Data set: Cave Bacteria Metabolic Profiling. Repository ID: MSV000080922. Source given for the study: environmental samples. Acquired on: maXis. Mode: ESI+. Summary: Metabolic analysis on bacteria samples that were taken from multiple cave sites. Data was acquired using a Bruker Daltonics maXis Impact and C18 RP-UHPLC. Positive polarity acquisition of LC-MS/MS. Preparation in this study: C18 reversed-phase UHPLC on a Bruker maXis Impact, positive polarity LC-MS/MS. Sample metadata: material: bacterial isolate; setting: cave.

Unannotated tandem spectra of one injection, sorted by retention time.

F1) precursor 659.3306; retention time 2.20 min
strong (>30%): 129.1012 132.0766 147.0744 157.0987 171.1122 185.0948 213.1238 214.1217 226.0848 227.1020 229.1138 243.1071 244.1276 245.1313 258.1079 259.0929 260.0974 301.1159 340.1987 356.1057 373.1340 384.2209 390.1597 447.1722 484.2787 512.2810 546.2510 659.3274

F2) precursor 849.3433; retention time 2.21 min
strong (>30%): 229.1541 231.0970 242.1480 245.0766 262.1027 346.1219 358.1602 375.1826 474.1891 475.1655 560.2475 570.2379 588.2466 589.2454 849.3412
medium (5-30%): 203.1018 244.0918 441.2000 447.1708 457.1591 469.1953 476.1687 542.2394 701.2067 716.3015 717.3118 832.3250 847.2885

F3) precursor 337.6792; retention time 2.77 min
strong (>30%): 130.0496 136.0756 143.1179 147.0769 227.1027 233.1285 244.1290
medium (5-30%): 84.0451 144.1219 148.0790 171.1117 234.1313 245.1318 261.1216
weak (<5%): 91.0559 100.0760 101.0712 107.0500 115.0863 119.0488 129.1017 131.0532 137.0780 141.1009 147.0440 162.0928 169.1339 228.1049

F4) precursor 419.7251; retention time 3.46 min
strong (>30%): 155.0817 183.1490 213.0867 217.1329 230.1132 245.1278 252.1335 337.2220
medium (5-30%): 120.0812 127.0866 133.0610 138.1264 156.0841 184.1529 188.1429 218.1365 224.1373 231.1154 240.1696 246.1301 285.1957 302.1490 338.2238 365.2173 371.2076 399.2009 400.2065
weak (<5%): 342.1798

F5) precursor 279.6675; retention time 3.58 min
strong (>30%): 120.0803 171.1494
medium (5-30%): 103.0537 107.0450 121.0825 136.0520 149.0236 155.1127 158.0602 166.0876 169.1323 172.1544 180.1008 182.1168 197.1306 199.1424 200.1459 263.1363 264.1410
weak (<5%): 86.0977 98.0610 110.0702 126.0554 143.1528 164.0445 182.1472 195.1152 253.0764

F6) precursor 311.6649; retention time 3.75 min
strong (>30%): 116.0705 120.0809 136.0759
medium (5-30%): 91.0526 103.0524 107.0479 121.0807 137.0773 152.0699 156.0698 167.0618 185.0726 217.1344 218.1349 222.0708 233.1309 235.1427 236.1449 240.1327 263.1405 264.1400
weak (<5%): 84.0882 96.0443 114.9557 119.0484 140.0907 162.0520 195.0506

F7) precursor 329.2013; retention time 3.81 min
strong (>30%): 120.0805 171.1489 199.1442 263.1384
medium (5-30%): 103.0542 110.0725 121.0850 126.0561 136.1129 166.0845 169.1341 172.1526 197.1297 200.1476 252.2062 264.1409 280.2016 294.1736 298.2125
weak (<5%): 86.0987 109.0773 116.0694 167.0978 167.1150 185.0663 187.0749 296.1975 297.1979

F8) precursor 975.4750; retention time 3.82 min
strong (>30%): 134.0721 211.1434 229.1546 326.2072 509.1963 600.3505 622.2795 650.2751 860.4117 975.4730
medium (5-30%): 206.0937 226.1183 230.1127 244.1288 247.1541 266.1473 275.1515 314.1687 327.2081 346.1846 360.1899 374.1793 439.2927 601.3555 623.2834 651.2756 699.3793 861.4117

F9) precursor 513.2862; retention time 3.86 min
strong (>30%): 120.0808 171.1487 217.1326 245.1155 342.1806 455.2642
medium (5-30%): 98.0600 121.0840 126.0544 148.0612 167.1184 181.0979 195.1123 199.1446 208.1061 209.0908 218.1372 227.1021 229.1520 233.1640 246.1198 343.1815 355.1588 358.2102 427.2687 456.2669 472.2892 486.2700

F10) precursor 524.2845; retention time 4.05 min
strong (>30%): 169.0763 181.0966 215.1385 225.1388 266.1288 282.1599 310.1539 395.2276 411.2005
medium (5-30%): 130.0644 142.0658 155.0601 156.0659 170.0800 182.0986 197.0719 216.1402 226.1420 229.1529 250.1523 255.1339 267.1306 283.1620 311.1568 349.2218 396.2289 412.2047 524.2851

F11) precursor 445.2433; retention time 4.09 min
strong (>30%): 136.0758 155.0809 217.1325 229.1539 235.1431 245.1283
medium (5-30%): 119.0491 120.0803 127.0856 137.0781 156.0872 183.1479 218.1388 230.1577 236.1460 246.1303 252.1318 254.1492 263.1380 286.1734 287.1765 302.1477 383.2270 384.2336 399.2007
weak (<5%): 240.1675 360.1890 371.2090

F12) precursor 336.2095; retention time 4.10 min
strong (>30%): 120.0806 171.1493
medium (5-30%): 86.0970 98.0605 103.0551 121.0840 126.0553 132.1014 167.1183 169.1330 182.1169 195.1123 197.1280 199.1438 217.1331 245.1283
weak (<5%): 99.0632 118.0662 130.0649 151.1211 161.0675 172.1509 196.1147 218.1359 279.1690 294.1829 295.1822 296.1941

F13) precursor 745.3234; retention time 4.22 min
strong (>30%): 211.1432 229.1548 644.3007 745.3228
medium (5-30%): 116.0706 213.0856 215.1375 217.1322 227.1042 230.1107 230.1613 244.1296 245.1249 307.1398 308.1914 326.2069 357.1723 376.2162 386.1809 397.2195 420.2224 421.2295 473.2763 474.2727 601.2596 645.3057 647.2632 743.3768

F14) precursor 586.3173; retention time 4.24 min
strong (>30%): 209.1626 263.1374 312.1901 360.1909
medium (5-30%): 116.0706 126.0537 153.1037 183.1484 195.1124 197.1663 199.1075 211.1430 217.1342 229.1548 237.1604 241.1153 244.1215 264.1401 283.1124 298.1742 313.1927 361.1938 384.2110 411.2568 441.2307 469.2277 473.2702 558.0197

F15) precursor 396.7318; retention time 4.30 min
strong (>30%): 116.0683 120.0797 138.0567 155.0614 171.1497 188.0702 199.1418 212.1321 224.0801 225.1391 235.1031 237.1197 256.0746 334.1703 352.2033 354.2220 382.1712 395.1317
medium (5-30%): 86.0962 130.0540 213.0443 217.0963 251.1315 252.1501 285.1176 324.2082 336.1865 383.1778

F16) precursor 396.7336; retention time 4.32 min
strong (>30%): 115.9582 116.0721 120.0827 129.1027 171.1473 197.1279 213.0464 213.0637 214.1299 237.1203 238.0580 285.1205 334.1753 336.1865 382.1753 395.1309
medium (5-30%): 140.0784 183.0939 207.0489 226.0616 239.1400 251.0960 253.1543 257.1175 263.0768 296.1106 307.1394 335.1732

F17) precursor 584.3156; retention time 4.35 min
strong (>30%): 183.1479 211.1432 231.1230 259.1182
medium (5-30%): 116.0701 146.0332 147.0737 164.0451 184.1507 212.1459 229.1562 232.1266 244.1251 260.1214 261.1293 263.1391 325.1473 326.2072 356.1651 461.2670 551.2479 552.2473 558.0127
weak (<5%): 193.1062 327.2055 360.1872 393.9744 438.1698

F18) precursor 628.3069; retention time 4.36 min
strong (>30%): 183.1486 211.1425 229.1547 274.1288 275.1151 302.1233 303.1095 326.2079
medium (5-30%): 116.0692 184.1509 189.0408 207.0478 212.1467 213.0855 215.1407 218.1237 226.0855 244.1347 276.1178 304.1086 311.0381 327.2087 372.1750 390.1997 399.1708 400.1596 446.1858 625.0350

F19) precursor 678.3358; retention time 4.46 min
strong (>30%): 183.1484 211.1430 325.1392 353.1337
medium (5-30%): 84.0843 116.0710 184.1517 212.1459 213.1187 229.1543 233.1285 235.1178 240.0508 258.0621 261.1232 326.1418 326.2057 327.2105 354.1313 376.1846 450.1884 563.2730 564.2585
weak (<5%): 244.1304 259.0640 263.1347 323.1587 393.1467

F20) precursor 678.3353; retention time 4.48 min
strong (>30%): 183.1483 211.1427 325.1393 353.1343
medium (5-30%): 116.0697 184.1527 212.1459 229.1525 233.1273 240.0520 258.0620 261.1212 326.1436 326.2070 327.1467 327.2117 354.1362 450.1887 535.2706 563.2762
weak (<5%): 230.1115 234.1294 259.0720 307.1297 325.2030 451.1864 564.2640 678.3409

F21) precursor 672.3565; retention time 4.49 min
strong (>30%): 376.2225 473.2738 474.2782
medium (5-30%): 116.0682 120.0807 126.0569 183.1493 195.1137 200.0947 217.1340 229.1532 244.1294 245.1273 263.1374 279.1707 297.1453 310.0828 326.2038 342.1764 360.1896 361.1903 462.2353 545.2904 670.2910
weak (<5%): 215.1427 246.1314 377.2276 672.3494

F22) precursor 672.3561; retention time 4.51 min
strong (>30%): 473.2747 474.2765
medium (5-30%): 120.0803 136.0756 147.0788 195.1152 197.1302 201.1265 213.1252 217.1297 229.1551 230.1165 234.1441 235.1441 244.0897 244.1282 245.1212 263.1348 279.1681 297.1444 310.0756 326.2011 342.1793 360.1931 376.2200 377.2259 462.2320 545.2910

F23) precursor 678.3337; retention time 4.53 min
strong (>30%): 183.1491 211.1439 325.1392 353.1332
medium (5-30%): 116.0686 184.1514 212.1475 229.1528 240.0516 258.0609 326.1429 326.2069 327.2128 354.1376 450.1853 563.2725
weak (<5%): 244.1309 259.0633 307.1312 327.1450 355.1394 451.1884 535.2689 678.3323

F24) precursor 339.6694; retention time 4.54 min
strong (>30%): 167.0599 185.0712 213.0665 240.0508 258.0621 325.1388 326.1439
medium (5-30%): 95.0229 116.0711 117.0748 140.0487 175.1191 186.1045 195.0539 201.1153 208.1498 209.0711 211.0766 212.0590 214.0696 215.0807 231.1241 241.0502 257.0774 259.0628 296.1002 299.0867 307.1331

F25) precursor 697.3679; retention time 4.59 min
strong (>30%): 263.1369 360.1906
medium (5-30%): 116.0657 136.0693 169.0727 183.1568 186.1240 195.1100 211.1238 212.1276 215.1315 227.1027 229.1544 264.1383 270.1390 284.0884 310.1913 324.1232 338.1813 342.1764 343.1655 361.1949 362.1920 402.1614 428.2164 622.0280 637.3499 694.3209

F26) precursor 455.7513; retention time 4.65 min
strong (>30%): 110.0700 129.1027 144.0646 166.0591 197.1008 252.1957 271.1396 325.1637
medium (5-30%): 116.0685 120.0794 130.0654 150.0671 155.0810 161.0950 164.1052 167.0586 168.0993 179.0946 181.0615 225.0984 242.2117 248.1214 268.1889 270.2084 272.1235 310.2189 354.1590 370.1810

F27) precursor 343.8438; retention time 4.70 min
strong (>30%): 110.0706
medium (5-30%): 85.0869 94.0462 103.0599 107.0592 115.0877 120.0836 129.0997 130.0892 148.0873 154.0556 177.1053 179.1241 183.7857 185.0950 195.0785 197.0903 197.1266 213.0723 214.0678 218.0567 228.1035 244.1638 245.1658 310.1327 326.6985 331.1409 335.1511

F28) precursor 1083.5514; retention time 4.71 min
strong (>30%): 1083.5417
medium (5-30%): 129.1028 187.1070 240.1697 245.1266 252.1233 312.1571 326.2089 337.2226 338.2274 360.1884 365.2170 462.2780 475.2074 572.2648 577.2860 578.3008 609.3348 610.3433 676.3647 719.3283 733.4225 790.3864 826.4323 839.4355 985.4766 1055.5435 1056.5604

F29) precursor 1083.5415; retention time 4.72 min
strong (>30%): 365.2170 1083.5409
medium (5-30%): 167.0810 229.1577 244.1262 245.1194 312.1534 326.2086 337.2256 463.2606 475.2242 577.2958 609.3348 610.3274 676.3608 677.3619 677.3732 719.3355 744.4071 761.3995 772.3961 775.3348 793.4180 839.4253 840.4361 1055.5415 1056.5627 1065.0717

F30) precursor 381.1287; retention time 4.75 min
strong (>30%): 381.1309
medium (5-30%): 82.0704 98.0060 110.0706 116.0731 120.0818 121.1031 152.0539 153.0666 154.0901 158.0945 180.0431 186.0969 193.0951 196.0396 203.0592 213.0737 214.0294 214.0497 214.1370 235.1194 237.0833 268.1400 280.1355 283.0976 283.1282 331.2128 339.2076

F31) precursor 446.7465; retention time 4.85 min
strong (>30%): 110.0715 155.0944 179.0920 207.0890 240.0985 256.2249 257.1236 266.2127 307.1493 335.1433
medium (5-30%): 101.0723 113.0696 129.0659 150.0653 162.0679 190.0604 197.1023 198.0882 221.1006 225.0960 260.1082 284.2244 295.2402 323.2325 325.1591 352.1700 418.1797 436.1964

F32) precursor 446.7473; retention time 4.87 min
strong (>30%): 110.0710 179.0910 266.2094
medium (5-30%): 95.0876 101.0717 109.0988 129.0662 150.0660 151.0714 151.0983 155.0927 176.0798 190.0608 197.1028 198.0865 207.0860 221.0977 240.0972 256.2248 257.1230 258.1077 266.1215 295.2371 307.1513 323.2341 335.1432 353.1581 436.1954

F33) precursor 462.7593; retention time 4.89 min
strong (>30%): 110.0717 144.0656 266.2115 325.1594
medium (5-30%): 84.0452 101.0731 122.0709 150.0642 155.0918 161.0923 179.0934 197.1026 207.0877 225.0967 255.0959 256.2253 266.1240 267.2153 271.1375 272.1210 284.2195 295.2363 307.1517 323.2285 335.1453 353.1567 370.1810 391.1690

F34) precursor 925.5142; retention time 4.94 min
strong (>30%): 925.5142
medium (5-30%): 110.0721 155.0969 225.0993 255.0939 266.1228 271.1375 272.1237 289.1487 325.1570 335.1451 353.1532 412.2802 426.2039 481.2175 481.3005 513.2394 608.3804 618.3580 636.3716 637.3714 641.2999 653.3890 736.4292 764.4293 765.4305 908.4995 922.0044

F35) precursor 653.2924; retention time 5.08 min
strong (>30%): 217.1180 296.1058 324.0976 437.1760
medium (5-30%): 69.9143 110.0731 116.0708 129.0248 173.0580 176.1623 213.0629 229.1585 239.1218 266.1249 280.1389 297.1063 298.1536 299.1435 310.1988 325.1033 326.2075 336.6829 362.9367 426.0873 451.2556 539.8605 609.3226 622.0320

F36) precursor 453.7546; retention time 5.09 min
strong (>30%): 110.0719 176.0789 179.0910 207.0864 221.1035 257.1248 280.1435 280.2256 307.1501
medium (5-30%): 122.0708 129.0646 155.0922 162.0648 193.1094 195.0767 198.0856 208.0819 240.0981 254.2130 266.1237 278.1228 281.1418 293.6953 308.1392 309.2510 335.1467 377.1572 436.1959

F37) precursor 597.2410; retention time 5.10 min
strong (>30%): 271.2260
medium (5-30%): 109.0989 123.1197 178.1360 215.2016 272.2281 280.1349 283.1281 430.2376 442.7123 472.7189 503.2106 579.3053 595.7393
weak (<5%): 79.0555 82.9462 109.1245 116.0719 169.8330 179.1083 216.2113 239.2616 241.1449 307.1989 324.1354 384.1858 393.9897 571.7423

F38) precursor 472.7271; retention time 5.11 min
strong (>30%): 110.0701 197.1043 225.0962 257.1221 280.1435 280.2238 281.2297 314.1463 321.6690
medium (5-30%): 144.0654 163.0708 193.1113 208.0764 241.1378 271.1393 300.1593 322.6695 328.1408 335.1490 335.6649 336.1653 353.1546 370.1754 391.1615 437.2396 450.7212 451.2025 472.7242

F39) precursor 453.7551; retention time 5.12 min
strong (>30%): 110.0714 179.0914 257.1236 280.2244
medium (5-30%): 84.0447 101.0706 129.0654 130.0491 150.0662 176.0785 193.1081 198.0875 207.0875 221.1019 225.0972 240.0960 241.0793 252.2286 254.2091 258.1068 270.2397 307.1506 309.2543 325.1603 335.1458 337.2460 418.1795 436.1904

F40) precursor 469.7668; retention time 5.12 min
strong (>30%): 110.0707 144.0656 197.1014 225.0975 255.0993 266.1242 280.2246 325.1613 335.1455 353.1546 370.1797
medium (5-30%): 101.0719 111.0554 111.0758 150.0659 155.0912 179.0932 221.1015 248.1117 270.2403 271.1401 271.2482 272.1234 298.2310 307.1515 337.2410 391.1711 426.2020

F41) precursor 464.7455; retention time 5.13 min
strong (>30%): 101.0679 110.0720 147.0804 195.0010 211.1386 225.0987 258.1210 280.0858 280.2260 297.1166 304.9245 329.1296 348.0177 357.1275
medium (5-30%): 112.0850 113.0701 124.1142 129.0708 182.0951 229.1535 241.0790 253.1330 266.1263 270.9108 300.1104 340.1091 418.1793 430.1812

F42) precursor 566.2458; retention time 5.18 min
strong (>30%): 271.2258
medium (5-30%): 86.0966 109.1064 129.1016 148.0584 155.0096 197.1866 215.1929 233.2063 272.1270 272.2262 289.1036 296.0233 364.1162 563.3697 564.3740
weak (<5%): 83.0911 176.8516 181.0909 205.1068 225.1259 233.1123 241.1006 268.1505 389.1829 421.0269 464.2348 544.9806

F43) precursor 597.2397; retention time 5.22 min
strong (>30%): 271.2259
medium (5-30%): 80.9489 95.0868 98.9852 108.0467 129.1038 136.0774 137.0008 155.0102 156.0142 173.0264 197.1825 211.0402 229.0467 234.9738 240.0769 247.0531 272.2300 283.0895 362.0622 407.2086 486.2140
weak (<5%): 97.9962 216.9620 217.1495 224.0756 270.1751 279.0056

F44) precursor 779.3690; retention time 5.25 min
strong (>30%): 280.1428 308.1378
medium (5-30%): 101.0959 140.0534 195.0558 198.1237 209.0972 226.1187 230.1145 258.1071 262.1203 281.1472 285.1349 309.1405 349.0381 355.1597 357.1727 455.2131 459.1948 472.2403 472.3041 473.2420 525.1869 669.0076 741.9151 743.8655
weak (<5%): 115.0899 451.1416

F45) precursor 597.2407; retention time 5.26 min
strong (>30%): 271.2260 272.2266
medium (5-30%): 84.0834 97.1003 110.0695 129.0971 137.1321 141.1013 155.0098 179.1199 179.1802 185.1571 225.1302 229.0457 229.1296 245.1328 247.0585 257.2141 281.1480 295.1738 351.1805 368.1392 389.6654 404.1468 431.0541 514.7078 570.6921 595.2565

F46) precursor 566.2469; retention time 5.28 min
strong (>30%): 271.2263
medium (5-30%): 155.0097 173.0220 234.9764 272.2291 291.0018 309.0117 327.0242
weak (<5%): 97.1003 109.1017 110.0714 179.1763 240.2283 273.2346 292.0113 422.2433 487.1882 566.2471

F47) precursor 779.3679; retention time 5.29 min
strong (>30%): 226.1166 280.1420 308.1403
medium (5-30%): 103.0560 129.0677 164.9187 167.1214 184.0878 213.1203 244.1286 258.1130 271.2143 281.2114 309.1376 324.7329 364.2480 475.1596 484.2367 501.0499 523.3073 524.0579 533.4783 535.2565 585.3153 596.7875 635.8209 676.3697 709.0176

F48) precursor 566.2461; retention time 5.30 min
strong (>30%): 271.2250
medium (5-30%): 155.0112 173.0170 234.9759 240.2295 272.2282 291.0054 309.0139
weak (<5%): 83.0857 109.1016 130.0678 156.0110 216.0629 267.7141 269.1318 273.2291 278.0221 278.9593 291.2188 307.8018 321.1323 326.1720 327.0169 330.1570 386.7516 470.2027 505.1910 566.2484

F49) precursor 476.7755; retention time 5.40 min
strong (>30%): 110.0712 129.0654 129.1061 144.0634 197.1106 225.0953 254.1115 266.1297 307.1622 325.1596 335.1461 351.2619
medium (5-30%): 82.9498 84.0779 102.0515 103.9356 111.0718 197.1379 221.1113 248.1107 272.1475 284.2576 294.2414 313.1711 323.2695 328.1410 332.2043 353.1524

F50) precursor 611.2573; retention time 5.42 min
strong (>30%): 285.2413
medium (5-30%): 87.0621 98.9844 107.0531 109.0973 123.1149 155.0110 175.1270 185.0924 200.1399 266.1213 286.2415 317.2295 359.2490 424.7754 433.0912
weak (<5%): 78.9883 129.0564 147.1166 153.0680 183.1487 210.1246 222.2258 274.9137 315.1547 362.0774 437.6534 529.2810

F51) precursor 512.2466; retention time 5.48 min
strong (>30%): 280.1445 281.1446 308.1375
medium (5-30%): 93.0446 110.0602 111.0802 120.0653 130.1064 156.0979 158.0560 173.1388 173.8483 185.0696 195.0534 198.1188 209.1605 212.0821 213.0694 229.1528 243.0831 283.1331 309.1425 314.1283 320.1357 354.6833 382.7668 441.7256 471.2162
